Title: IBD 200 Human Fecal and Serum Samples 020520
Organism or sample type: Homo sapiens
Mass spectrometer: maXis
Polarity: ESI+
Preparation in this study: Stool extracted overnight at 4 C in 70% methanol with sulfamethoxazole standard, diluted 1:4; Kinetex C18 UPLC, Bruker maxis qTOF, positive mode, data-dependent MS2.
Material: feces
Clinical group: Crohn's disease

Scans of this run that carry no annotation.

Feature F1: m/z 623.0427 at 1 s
• 269.936  4
• 331.954  7
• 351.958  5
• 353.957  4
• 393.971  17
• 413.975  9
• 415.970  10
• 455.990  16
• 457.983  7
• 475.993  20
• 477.989  35
• 478.985  5
• 540.007  100
• 541.008  10
• 558.018  30

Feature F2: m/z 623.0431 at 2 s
• 289.943  5
• 331.954  7
• 351.960  4
• 393.970  18
• 395.965  4
• 413.974  12
• 415.972  11
• 455.986  16
• 475.994  16
• 477.990  37
• 540.006  100
• 541.010  10
• 558.016  30

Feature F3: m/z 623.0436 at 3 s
• 331.953  9
• 351.961  9
• 393.971  25
• 413.975  12
• 415.972  15
• 455.988  17
• 457.986  6
• 475.993  20
• 477.989  40
• 540.005  100
• 541.007  13
• 558.017  38
• 559.020  5

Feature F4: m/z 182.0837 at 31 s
• 65.038  7
• 67.054  1
• 77.038  22
• 78.043  1
• 79.054  1
• 81.069  1
• 91.054  100
• 92.057  6
• 94.041  3
• 95.048  23
• 96.051  2
• 105.044  10
• 107.049  25
• 108.051  1
• 109.064  2
• 117.057  3
• 118.065  3
• 119.048  18
• 119.071  1
• 120.053  2
• 123.043  6
• 136.075  5
• 147.042  1

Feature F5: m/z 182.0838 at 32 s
• 55.934  1
• 65.039  7
• 77.039  18
• 78.042  2
• 79.055  1
• 81.069  1
• 91.054  100
• 92.057  7
• 93.060  1
• 94.040  3
• 95.049  28
• 96.052  1
• 103.053  1
• 105.043  10
• 107.048  25
• 108.052  2
• 109.063  2
• 117.057  4
• 118.064  2
• 119.048  13
• 120.054  2
• 121.039  1
• 123.044  7
• 135.066  1
• 136.075  7

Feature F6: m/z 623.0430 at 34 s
• 331.953  7
• 351.958  7
• 393.968  17
• 413.977  10
• 415.971  12
• 455.988  22
• 457.981  6
• 475.994  17
• 477.992  32
• 540.006  100
• 541.009  9
• 558.016  36

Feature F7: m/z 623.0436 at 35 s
• 289.941  5
• 331.955  6
• 351.960  5
• 393.970  25
• 413.977  12
• 415.970  16
• 455.987  17
• 475.994  17
• 477.988  39
• 540.006  100
• 541.004  13
• 558.015  28

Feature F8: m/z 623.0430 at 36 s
• 289.944  5
• 331.951  11
• 351.963  7
• 353.955  5
• 393.972  16
• 413.975  12
• 415.972  13
• 455.986  16
• 457.984  5
• 475.994  19
• 477.991  38
• 478.991  5
• 540.006  100
• 541.007  13
• 558.018  34

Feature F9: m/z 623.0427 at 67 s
• 289.940  5
• 331.956  6
• 393.971  21
• 413.975  13
• 415.973  12
• 455.985  17
• 457.984  5
• 475.993  18
• 477.989  32
• 540.006  100
• 541.008  9
• 558.017  30

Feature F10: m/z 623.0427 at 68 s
• 331.955  10
• 351.958  5
• 353.956  5
• 393.970  20
• 413.975  14
• 415.974  12
• 455.988  15
• 475.995  17
• 477.990  30
• 478.988  5
• 540.007  100
• 541.008  11
• 558.018  33

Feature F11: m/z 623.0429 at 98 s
• 331.952  11
• 351.954  6
• 393.969  17
• 413.977  14
• 415.972  16
• 455.988  20
• 457.984  9
• 475.993  22
• 477.990  37
• 478.983  7
• 540.007  100
• 541.008  12
• 558.015  32
• 559.019  6

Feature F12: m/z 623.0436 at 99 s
• 289.942  7
• 331.955  7
• 351.960  7
• 373.965  5
• 393.970  22
• 413.976  13
• 415.973  13
• 455.987  20
• 457.983  6
• 475.994  28
• 477.990  46
• 540.007  100
• 541.010  11
• 558.019  37

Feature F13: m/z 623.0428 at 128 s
• 289.942  5
• 331.953  10
• 351.959  8
• 353.955  6
• 393.970  16
• 413.974  13
• 415.974  14
• 455.988  20
• 457.983  6
• 475.993  21
• 477.988  38
• 540.007  100
• 541.009  13
• 558.017  39

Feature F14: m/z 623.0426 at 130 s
• 331.954  7
• 351.959  6
• 393.971  20
• 413.975  11
• 415.971  13
• 455.987  16
• 457.987  7
• 475.994  20
• 477.990  40
• 478.986  5
• 540.005  100
• 541.013  11
• 558.017  30

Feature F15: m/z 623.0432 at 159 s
• 331.955  9
• 351.961  5
• 353.955  5
• 373.964  4
• 393.968  19
• 413.976  14
• 415.975  10
• 455.989  16
• 457.982  6
• 475.993  19
• 477.990  34
• 478.987  6
• 540.006  100
• 541.012  11
• 558.017  31

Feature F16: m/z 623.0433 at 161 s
• 289.942  4
• 290.926  5
• 331.955  7
• 351.959  5
• 353.956  5
• 393.971  13
• 413.977  12
• 415.971  11
• 455.986  17
• 475.992  18
• 477.988  36
• 540.007  100
• 541.009  10
• 558.015  30
• 559.020  5

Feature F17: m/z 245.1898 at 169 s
• 69.070  25
• 70.065  9
• 71.072  7
• 84.044  6
• 84.080  12
• 86.096  100
• 95.084  5
• 115.053  15
• 118.062  21
• 120.080  7
• 139.999  5
• 143.072  10
• 144.081  8
• 146.059  6
• 156.081  15
• 187.041  5

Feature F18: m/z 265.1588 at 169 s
• 72.079  6
• 93.071  10
• 103.053  23
• 104.059  4
• 119.070  4
• 120.080  100
• 121.086  6
• 123.042  6
• 221.128  3

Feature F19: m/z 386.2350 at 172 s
• 86.092  36
• 110.071  35
• 113.983  36
• 116.068  54
• 136.071  31
• 156.077  100
• 173.128  37
• 191.001  93
• 209.009  97
• 227.020  56
• 245.034  77
• 340.184  40
• 340.220  85
• 343.035  47
• 361.060  94
• 362.065  43

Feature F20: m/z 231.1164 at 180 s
• 74.025  1
• 90.047  1
• 91.054  2
• 103.053  2
• 106.065  1
• 115.054  10
• 116.062  5
• 117.058  6
• 118.065  5
• 127.054  1
• 128.049  2
• 129.070  5
• 130.065  19
• 131.073  2
• 140.049  1
• 141.069  4
• 142.064  3
• 143.072  100
• 144.076  12
• 146.059  6
• 154.064  12
• 155.071  4
• 156.080  26
• 157.088  14
• 158.095  55
• 159.098  7
• 167.073  12
• 168.080  25
• 169.083  4
• 170.094  2
• 172.074  1
• 214.084  1

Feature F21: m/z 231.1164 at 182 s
• 70.063  2
• 84.960  3
• 91.050  3
• 112.020  2
• 115.052  12
• 117.059  7
• 118.066  13
• 119.067  2
• 120.079  2
• 128.049  6
• 129.071  5
• 129.957  2
• 130.065  33
• 131.071  6
• 141.070  4
• 142.065  5
• 143.073  100
• 144.077  24
• 145.078  3
• 146.059  10
• 154.065  9
• 155.068  3
• 156.080  28
• 157.085  12
• 158.095  82
• 159.097  3
• 167.074  14
• 168.080  33
• 169.084  6
• 196.074  3

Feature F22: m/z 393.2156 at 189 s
• 70.066  26
• 86.095  57
• 120.080  33
• 165.055  15
• 204.090  16
• 216.086  100
• 230.106  21
• 240.085  40
• 241.088  14
• 283.103  15
• 300.110  28
• 328.130  14
• 332.152  14

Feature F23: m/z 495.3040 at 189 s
• 84.081  22
• 86.096  6
• 98.061  7
• 98.095  6
• 100.075  23
• 110.097  8
• 112.112  49
• 113.071  6
• 129.137  22
• 155.116  34
• 169.098  5
• 169.133  9
• 213.089  21
• 225.092  24
• 229.201  16
• 253.083  14
• 255.106  9
• 271.096  12
• 324.161  14
• 326.178  11
• 350.177  14
• 368.151  5
• 368.189  5
• 369.181  9
• 421.211  34
• 422.214  15
• 439.238  5
• 452.256  23
• 453.259  7
• 466.271  100
• 467.273  49
• 468.274  8
• 477.296  5
• 478.270  47
• 479.268  22
• 480.269  5

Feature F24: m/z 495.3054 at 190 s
• 84.081  17
• 98.096  13
• 100.076  27
• 112.112  52
• 113.070  12
• 113.110  7
• 129.138  40
• 136.075  11
• 155.116  86
• 156.119  9
• 169.132  10
• 171.148  12
• 187.106  6
• 213.092  13
• 225.090  46
• 226.095  13
• 229.201  15
• 253.087  15
• 271.095  9
• 324.161  10
• 350.138  12
• 350.174  29
• 351.180  6
• 368.186  13
• 369.178  7
• 421.215  75
• 422.216  18
• 424.222  7
• 438.239  9
• 452.258  25
• 453.255  16
• 466.267  100
• 467.276  37
• 478.270  82
• 479.274  19
• 480.274  7

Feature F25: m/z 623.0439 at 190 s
• 289.944  5
• 331.953  7
• 351.960  5
• 373.967  5
• 393.970  10
• 413.975  12
• 415.970  13
• 455.988  14
• 457.982  6
• 475.991  24
• 477.991  42
• 540.008  100
• 541.011  12
• 558.017  40

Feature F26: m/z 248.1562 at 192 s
• 84.080  12
• 112.112  25
• 113.071  15
• 119.047  6
• 131.048  13
• 137.094  7
• 155.119  32
• 156.122  12
• 159.083  7
• 197.062  6
• 207.082  6
• 210.070  10
• 225.090  100
• 226.095  11
• 229.206  7

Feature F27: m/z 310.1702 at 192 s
• 91.053  11
• 107.050  6
• 119.048  21
• 120.054  9
• 120.081  7
• 121.063  5
• 129.100  5
• 132.021  7
• 147.043  31
• 148.046  8
• 157.038  13
• 163.036  6
• 164.042  13
• 175.038  64
• 176.041  10
• 207.064  43
• 208.065  7
• 236.062  6
• 251.090  100
• 252.095  17
• 275.079  5
• 278.063  5

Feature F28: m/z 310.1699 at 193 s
• 86.096  14
• 91.053  24
• 115.055  9
• 117.071  6
• 118.044  10
• 119.049  51
• 120.080  5
• 131.051  7
• 131.084  6
• 147.043  51
• 157.039  7
• 174.010  7
• 175.038  72
• 179.073  6
• 185.124  5
• 191.031  9
• 207.064  62
• 208.068  11
• 235.059  6
• 236.066  8
• 251.092  100
• 252.092  15

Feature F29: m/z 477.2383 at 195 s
• 86.095  45
• 102.054  44
• 110.070  52
• 129.101  78
• 157.130  45
• 187.084  45
• 187.102  48
• 193.093  100
• 199.109  44
• 215.137  43
• 223.114  44
• 223.154  51
• 374.173  49
• 458.238  61
• 475.163  62
• 475.268  45

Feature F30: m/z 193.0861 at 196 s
• 77.038  3
• 91.053  20
• 92.056  7
• 101.043  4
• 104.049  17
• 105.069  5
• 107.047  10
• 117.056  6
• 118.063  5
• 128.048  100
• 129.049  17
• 132.043  20
• 133.046  4
• 135.043  4
• 146.058  42
• 147.063  4

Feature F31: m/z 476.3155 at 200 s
• 86.096  19
• 89.059  70
• 120.080  24
• 133.085  36
• 136.077  24
• 141.064  17
• 173.127  18
• 177.054  16
• 177.111  16
• 201.122  15
• 212.096  14
• 221.079  100
• 338.142  17

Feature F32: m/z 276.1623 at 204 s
• 72.081  3
• 86.095  4
• 93.069  3
• 95.072  2
• 97.076  3
• 98.060  7
• 103.053  9
• 114.102  11
• 115.086  4
• 120.080  100
• 131.128  21
• 132.099  2
• 132.126  2
• 144.053  2
• 146.041  2
• 157.108  11
• 158.115  2
• 164.073  2
• 171.046  4
• 176.110  2
• 187.036  2
• 207.078  2
• 209.092  3
• 219.078  8
• 220.084  3
• 235.079  4
• 237.093  6
• 247.073  8
• 263.069  24
• 264.073  4
• 265.086  25
• 266.087  6
• 273.053  2
• 276.158  2

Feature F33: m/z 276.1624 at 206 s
• 72.080  7
• 86.096  16
• 93.071  3
• 97.075  3
• 98.059  10
• 103.052  7
• 114.101  17
• 115.084  3
• 115.103  3
• 120.080  100
• 131.128  26
• 134.059  4
• 137.092  3
• 157.107  23
• 171.045  3
• 198.925  3
• 207.080  4
• 219.079  8
• 223.074  4
• 235.075  5
• 237.087  6
• 238.095  5
• 247.077  16
• 248.072  4
• 263.069  29
• 264.072  8
• 265.085  47
• 266.087  10

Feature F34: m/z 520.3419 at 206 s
• 71.068  13
• 86.095  15
• 89.059  100
• 90.063  15
• 120.079  13
• 126.053  16
• 129.103  17
• 133.087  74
• 135.094  14
• 143.115  17
• 173.088  15
• 177.110  36
• 197.126  19
• 223.042  16
• 229.157  37
• 505.186  15

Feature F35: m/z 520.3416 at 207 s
• 84.080  76
• 89.059  100
• 120.079  72
• 129.065  39
• 133.085  89
• 159.092  61
• 245.076  39
• 247.120  43
• 415.061  51

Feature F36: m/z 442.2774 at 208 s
• 72.080  7
• 86.096  1
• 100.075  2
• 107.049  22
• 112.112  2
• 136.075  1
• 149.060  8
• 205.132  22
• 206.117  100
• 207.121  11
• 220.132  7
• 223.142  3
• 276.208  7
• 277.190  11
• 278.196  3
• 294.214  6
• 295.219  1
• 425.240  4
• 426.250  1

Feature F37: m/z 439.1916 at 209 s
• 72.080  7
• 84.080  4
• 86.097  5
• 100.073  2
• 107.049  12
• 108.052  2
• 110.071  2
• 112.113  3
• 120.078  2
• 149.060  3
• 205.132  16
• 206.117  100
• 207.119  9
• 220.133  8
• 223.144  4
• 235.144  2
• 260.166  3
• 276.208  7
• 277.191  8
• 294.218  5
• 363.175  1
• 377.204  1
• 425.243  7
• 437.296  1
• 439.190  3

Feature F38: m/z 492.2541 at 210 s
• 72.080  6
• 74.059  5
• 86.097  5
• 114.090  6
• 120.081  5
• 129.066  4
• 129.104  5
• 139.037  4
• 159.088  6
• 159.112  100
• 167.079  4
• 171.107  4
• 179.068  5
• 183.145  4
• 187.107  32
• 188.070  62
• 194.099  4
• 201.124  6
• 205.096  44
• 206.099  11
• 211.036  4
• 215.137  5
• 217.106  4
• 235.024  4
• 241.037  5
• 245.090  8
• 247.106  5
• 249.100  4
• 260.144  6
• 271.124  4
• 288.138  9
• 298.169  5
• 306.143  35
• 307.146  7
• 316.129  9

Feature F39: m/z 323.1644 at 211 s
• 79.053  2
• 81.057  3
• 96.045  3
• 96.080  5
• 106.068  2
• 109.049  4
• 122.057  4
• 124.075  45
• 125.078  6
• 134.095  2
• 136.075  88
• 137.080  10
• 138.090  4
• 144.058  2
• 164.070  100
• 165.074  12
• 182.078  7
• 187.007  2
• 205.020  3
• 215.115  3
• 223.028  4
• 287.018  2

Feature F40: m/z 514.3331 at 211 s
• 70.065  15
• 86.095  25
• 112.037  3
• 142.126  3
• 187.108  100
• 187.142  9
• 188.109  12
• 197.130  19
• 215.139  14
• 216.139  3
• 267.060  3
• 295.139  3
• 300.187  3
• 310.209  6
• 311.093  3
• 328.150  4
• 336.155  3
• 347.106  3
• 357.063  4
